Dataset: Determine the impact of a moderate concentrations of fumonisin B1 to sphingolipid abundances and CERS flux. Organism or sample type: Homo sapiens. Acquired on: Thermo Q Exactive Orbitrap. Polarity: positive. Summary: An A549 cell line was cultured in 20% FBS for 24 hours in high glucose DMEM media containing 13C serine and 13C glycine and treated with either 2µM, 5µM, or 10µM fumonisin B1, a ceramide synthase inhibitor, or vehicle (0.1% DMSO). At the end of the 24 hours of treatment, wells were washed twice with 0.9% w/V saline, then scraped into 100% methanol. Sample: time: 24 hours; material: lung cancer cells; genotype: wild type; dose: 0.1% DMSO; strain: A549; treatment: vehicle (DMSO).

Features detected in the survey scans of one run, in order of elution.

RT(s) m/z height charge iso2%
643 724.528 1.6e5 - -
643 707.542 1.6e5 - -
643 479.482 1.7e6 1 -
643 740.548 1.3e6 1 10
643 496.509 9.1e5 1 -
643 866.574 5.4e5 1 -
643 501.464 2.9e5 - -
643 849.549 2.6e5 - -
643 716.463 2.5e5 - -
643 826.595 2.0e5 - -
643 778.505 2.0e5 - -
643 734.214 2.0e5 - -
643 716.202 1.7e5 - -
643 664.457 1.7e5 - -
644 589.519 9.2e5 1 -
644 734.569 3.5e5 - -
644 495.527 3.1e5 - -
644 774.505 3.0e5 - -
644 1617.176 2.9e5 1 -
644 718.218 2.8e5 - -
644 462.146 2.5e5 - -
644 1418.049 2.3e5 1 -
644 429.089 2.2e5 - -
644 893.610 5.9e5 1 -
644 567.528 5.1e5 - -
644 1732.283 3.3e5 1 -
644 871.530 3.0e5 1 -
644 531.548 2.0e5 - -
644 388.355 2.0e5 - -
644 523.472 1.8e5 - -
644 1595.193 1.8e5 - -
644 704.203 1.8e5 - -
644 828.253 1.6e5 - -
645 854.647 1.1e6 - -
645 876.629 4.1e5 - -
645 547.509 2.4e5 - -
645 836.636 2.4e5 - -
645 788.297 2.2e5 - -
645 935.594 2.2e5 1 -
645 792.574 2.1e5 - -
